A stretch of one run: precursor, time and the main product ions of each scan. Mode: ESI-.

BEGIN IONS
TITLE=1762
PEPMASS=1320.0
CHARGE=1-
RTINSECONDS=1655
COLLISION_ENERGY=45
1129.3 999
279.2 994
1320.0 900
215.9 732
724.8 713
171.1 665
1056.4 652
151.3 642
626.5 630
167.8 624
789.5 624
362.3 596
664.8 592
414.5 582
137.1 564
122.8 564
1193.0 562
1058.8 552
END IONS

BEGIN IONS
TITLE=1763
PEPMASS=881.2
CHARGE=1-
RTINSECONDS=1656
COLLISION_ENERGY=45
881.2 999
181.3 276
180.2 267
144.9 259
385.5 234
550.8 231
125.7 231
113.2 220
163.5 218
718.4 216
165.0 213
133.0 210
284.5 210
837.6 207
333.7 201
END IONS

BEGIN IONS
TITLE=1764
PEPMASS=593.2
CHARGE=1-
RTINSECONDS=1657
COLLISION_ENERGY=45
593.2 999
328.0 243
167.4 227
226.7 215
126.8 213
148.9 212
146.8 211
326.7 210
192.7 208
262.0 203
240.9 197
198.0 195
243.2 194
319.7 193
149.7 190
194.1 189
184.8 183
227.1 175
END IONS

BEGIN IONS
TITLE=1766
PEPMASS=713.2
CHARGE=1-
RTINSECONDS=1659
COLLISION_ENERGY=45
713.2 999
669.2 319
617.0 179
363.0 176
252.7 171
115.2 167
130.6 166
219.5 165
204.2 164
214.5 159
318.1 159
357.4 158
430.5 158
282.8 157
525.3 157
341.3 154
376.2 152
369.2 151
END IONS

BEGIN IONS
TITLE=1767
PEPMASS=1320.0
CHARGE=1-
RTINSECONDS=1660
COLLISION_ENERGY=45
1129.3 999
1320.0 894
279.2 867
278.9 672
383.7 669
405.8 610
189.7 603
1146.0 599
399.3 594
1122.2 584
316.3 567
105.0 564
679.4 562
100.6 557
255.1 556
210.0 542
351.7 524
310.1 500
END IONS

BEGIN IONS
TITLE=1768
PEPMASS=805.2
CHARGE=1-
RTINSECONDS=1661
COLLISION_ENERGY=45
805.2 999
121.9 482
169.1 471
375.0 467
259.8 440
301.6 439
587.7 433
100.5 429
263.5 429
175.6 425
192.4 405
493.4 392
END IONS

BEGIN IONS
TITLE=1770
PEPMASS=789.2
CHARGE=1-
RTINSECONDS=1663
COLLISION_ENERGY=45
789.2 999
782.2 115
106.1 110
617.8 101
145.7 100
135.4 97
182.0 96
122.6 95
273.3 94
284.9 94
377.9 92
117.8 91
414.5 88
END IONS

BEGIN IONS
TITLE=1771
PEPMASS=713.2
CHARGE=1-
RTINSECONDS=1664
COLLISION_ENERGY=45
713.2 999
669.2 451
241.7 225
117.3 201
120.5 196
430.7 195
470.1 194
238.5 186
103.4 186
128.1 183
155.3 177
436.0 173
144.8 173
108.0 171
103.1 170
341.5 169
276.9 168
579.8 167
END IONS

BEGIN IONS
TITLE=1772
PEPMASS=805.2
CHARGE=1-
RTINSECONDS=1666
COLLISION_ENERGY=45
805.2 999
703.3 412
125.3 359
638.8 350
116.5 349
436.0 324
199.8 317
133.1 315
410.9 309
564.5 305
171.2 300
181.0 293
643.1 285
END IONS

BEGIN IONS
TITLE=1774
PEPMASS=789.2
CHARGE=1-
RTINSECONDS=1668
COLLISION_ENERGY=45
789.2 999
225.0 111
103.0 107
255.5 106
335.4 102
365.1 100
190.8 99
135.4 99
317.9 98
139.2 97
146.9 94
459.1 93
103.0 92
343.5 89
END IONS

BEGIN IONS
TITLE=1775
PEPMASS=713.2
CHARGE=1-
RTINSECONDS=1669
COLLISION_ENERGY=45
713.2 999
669.2 311
407.2 207
489.2 172
103.2 169
484.8 167
297.2 164
222.3 163
674.1 162
508.8 160
273.7 158
425.1 157
139.9 153
182.8 153
195.5 148
462.0 148
188.9 143
END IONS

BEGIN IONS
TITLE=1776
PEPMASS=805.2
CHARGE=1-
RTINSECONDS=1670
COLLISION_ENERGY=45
805.2 999
663.9 560
781.0 493
143.7 490
183.1 465
108.0 443
411.6 437
127.4 419
117.1 415
306.2 412
603.2 410
139.8 404
119.5 403
100.8 400
361.7 396
222.7 392
467.3 392
217.0 392
END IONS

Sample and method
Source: Hevea pauciflora
Mass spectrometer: Thermo LTQ XL
Method: negative mode, reversed phase C18
Material: latex
Sample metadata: species: H. pauciflora; chromatography: Reversed phase; CERI L-column3 C18 Metal-Free column (100 x 2mm, 2µm); sample source: Latex
Study: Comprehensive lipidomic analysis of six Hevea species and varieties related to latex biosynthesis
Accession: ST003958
